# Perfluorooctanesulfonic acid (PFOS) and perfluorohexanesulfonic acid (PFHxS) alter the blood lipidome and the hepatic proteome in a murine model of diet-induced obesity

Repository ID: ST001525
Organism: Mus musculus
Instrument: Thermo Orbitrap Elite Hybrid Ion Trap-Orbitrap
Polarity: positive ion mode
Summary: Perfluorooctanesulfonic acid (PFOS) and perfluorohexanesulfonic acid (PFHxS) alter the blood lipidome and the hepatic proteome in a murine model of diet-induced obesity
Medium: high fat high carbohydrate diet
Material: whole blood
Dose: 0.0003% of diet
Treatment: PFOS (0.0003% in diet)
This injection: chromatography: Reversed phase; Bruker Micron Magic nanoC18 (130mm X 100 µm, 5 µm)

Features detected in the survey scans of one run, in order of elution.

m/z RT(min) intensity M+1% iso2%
542.323 36.24 8.5e2 - -
725.467 36.24 8.3e2 - -
393.298 36.27 1.0e4 24 -
381.101 36.27 9.6e3 - -
399.021 36.27 5.2e3 - -
546.352 36.27 4.7e3 - -
464.130 36.27 4.4e3 - -
395.063 36.27 3.1e3 23 -
435.211 36.27 2.5e3 - -
423.236 36.27 2.1e3 - -
475.055 36.27 2.1e3 - -
370.295 36.27 1.6e3 - -
638.125 36.27 1.5e3 - -
399.272 36.27 1.4e3 - -
503.085 36.27 1.4e3 - -
524.273 36.27 1.4e3 - -
361.273 36.27 1.3e3 - -
785.163 36.27 1.2e3 - -
375.251 36.27 1.2e3 - -
576.409 36.27 1.1e3 - -
615.370 36.27 1.1e3 - -
487.278 36.27 1.1e3 - -
383.099 36.27 1.1e3 - -
502.076 36.27 1.1e3 - -
858.184 36.27 1.0e3 - -
525.179 36.27 1.0e3 - -
435.308 36.27 1.0e3 - -
543.117 36.27 9.7e2 - -
459.024 36.27 9.7e2 - -
487.323 36.27 9.3e2 - -
546.487 36.27 8.2e2 - -
464.131 36.29 4.7e3 - -
395.099 36.29 2.9e3 - -
425.110 36.29 1.4e3 - -
355.519 36.29 1.4e3 - -
503.296 36.29 9.8e2 - -
577.134 36.29 9.7e2 - -
655.314 36.29 8.5e2 - -
659.285 36.29 8.1e2 - -
509.166 36.29 7.7e2 - -
389.112 36.34 8.2e3 - -
431.069 36.34 7.5e3 34 -
623.154 36.34 4.4e3 - -
529.137 36.34 2.8e3 - -
385.178 36.34 2.1e3 - -
377.143 36.34 1.7e3 - -
402.020 36.34 1.6e3 - -
393.210 36.34 1.4e3 - -
419.277 36.34 1.3e3 - -
373.219 36.34 1.3e3 - -
365.106 36.34 1.2e3 - -
398.041 36.34 1.1e3 - -
414.060 36.34 9.7e2 - -
522.118 36.34 9.0e2 - -
415.320 36.34 8.2e2 - -
405.261 36.39 7.4e3 - -
399.058 36.39 7.2e3 22 -
457.099 36.39 4.7e3 - -
546.078 36.39 2.3e3 - -
455.065 36.39 1.9e3 - -
547.355 36.39 1.2e3 - -
620.097 36.39 1.1e3 65 -
466.128 36.39 9.5e2 - -
523.323 36.39 8.6e2 - -
835.501 36.39 8.5e2 - -
373.199 36.39 8.4e2 - -
363.022 36.39 7.7e2 - -
365.284 36.46 6.8e3 - -
400.342 36.46 2.6e3 - -
439.125 36.46 2.1e3 - -
538.349 36.46 1.7e3 - -
383.204 36.46 1.1e3 - -
382.045 36.46 9.8e2 - -
417.017 36.51 2.7e3 - -
578.521 36.51 9.5e2 - -
435.272 36.51 8.3e2 - -
354.805 36.56 1.5e3 - -
352.083 36.56 1.4e3 - -
437.236 36.56 1.2e3 - -
517.101 36.56 8.6e2 - -
379.210 36.56 8.5e2 - -
425.149 36.60 3.2e3 - -
367.331 36.60 2.5e3 - -
522.354 36.60 1.1e3 - -
355.337 36.60 8.7e2 - -
472.060 36.70 2.5e3 - -
382.101 36.70 1.5e3 - -
520.338 36.70 1.4e3 - -
567.066 36.70 1.2e3 - -
460.987 36.70 9.2e2 - -
473.040 36.77 5.5e3 28 31
399.308 36.77 2.4e3 - -
353.344 36.77 2.3e3 - -
485.360 36.77 2.0e3 - -
367.208 36.77 2.0e3 - -
443.334 36.77 1.9e3 - -
566.069 36.77 1.8e3 - -
377.230 36.77 1.4e3 - -
487.360 36.77 9.1e2 - -
603.155 36.84 1.7e3 - -
439.089 36.84 1.5e3 - -
549.056 36.84 1.0e3 - -
355.495 36.84 1.0e3 - -
859.181 36.84 8.6e2 - -
387.272 36.86 3.9e3 - -
491.068 36.86 3.1e3 - -
515.086 36.86 1.2e3 - -
494.316 36.86 1.1e3 - -
781.553 36.86 1.1e3 - -
680.425 36.86 1.0e3 - -
766.534 36.86 9.6e2 - -
501.077 36.88 2.9e3 - -
461.308 36.88 1.9e3 - -
396.976 36.88 1.5e3 - -
455.349 36.88 1.3e3 - -
525.179 36.88 1.1e3 - -
499.127 36.88 1.1e3 - -
423.148 36.88 1.1e3 - -
354.695 36.88 9.3e2 - -
471.060 36.94 6.8e3 31 -
417.282 36.94 6.5e3 - -
545.078 36.94 5.8e3 - -
465.127 36.94 2.9e3 - -
360.066 36.94 1.8e3 - -
355.334 36.94 1.3e3 - -
492.034 36.94 1.0e3 - -
355.448 36.94 1.0e3 - -
355.410 36.94 9.1e2 - -
614.386 36.94 8.4e2 - -
365.265 36.94 8.4e2 - -
740.520 36.94 7.3e2 - -
625.390 37.00 9.7e2 - -
658.411 37.00 9.6e2 - -
630.552 37.00 8.8e2 - -
507.065 37.00 8.6e2 - -
450.290 37.00 8.5e2 - -
443.084 37.00 8.5e2 - -
542.120 37.00 8.0e2 - -
489.106 37.02 1.2e4 22 -
381.261 37.02 7.8e3 17 -
502.291 37.02 2.9e3 - -
457.083 37.02 1.5e3 - -
480.309 37.02 1.3e3 - -
397.096 37.02 1.1e3 - -
524.274 37.02 9.3e2 - -
445.313 37.02 8.4e2 - -
354.666 37.02 8.3e2 - -
355.508 37.02 7.5e2 - -
453.141 37.05 7.9e2 - -
355.465 37.12 1.3e3 - -
757.554 37.12 1.1e3 - -
530.139 37.12 1.1e3 - -
395.117 37.12 1.0e3 - -
371.276 37.12 9.3e2 - -
420.030 37.12 8.7e2 - -
383.063 37.17 8.5e2 - -
599.265 37.23 1.1e4 31 -
455.112 37.23 3.6e3 - -
353.344 37.23 2.8e3 - -
389.305 37.23 2.2e3 - -
451.320 37.23 1.6e3 - -
381.297 37.23 1.3e3 - -
354.684 37.23 1.2e3 - -
355.367 37.23 1.1e3 - -
353.267 37.23 9.1e2 - -
501.107 37.23 9.0e2 - -
814.630 37.23 7.3e2 - -
485.360 37.27 2.2e3 37 -
454.292 37.27 1.9e3 - -
402.988 37.27 1.6e3 - -
811.666 37.27 1.4e3 - -
474.076 37.27 1.0e3 - -
409.329 37.27 1.0e3 - -
355.457 37.27 9.9e2 - -
399.039 37.27 8.8e2 - -
496.339 37.31 2.7e3 31 -
476.275 37.31 9.9e2 - -
354.776 37.31 9.7e2 - -
576.409 37.31 9.7e2 - -
909.237 37.31 8.4e2 - -
659.285 37.33 7.2e2 - -
389.251 37.37 2.2e3 - -
805.553 37.37 1.1e3 - -
415.222 37.37 1.1e3 - -
578.521 37.37 1.1e3 - -
354.792 37.37 7.9e2 - -
518.322 37.39 1.2e3 - -
355.425 37.39 1.2e3 - -
354.637 37.39 1.0e3 - -
542.121 37.39 9.1e2 - -
517.065 37.39 8.8e2 - -
415.321 37.39 7.2e2 - -
372.310 37.42 2.4e3 - -
789.618 37.42 2.0e3 - -
427.089 37.42 1.2e3 - -
375.102 37.42 1.0e3 - -
409.133 37.45 1.5e3 - -
403.018 37.45 1.4e3 - -
354.623 37.45 8.0e2 - -
381.131 37.48 3.5e3 - -
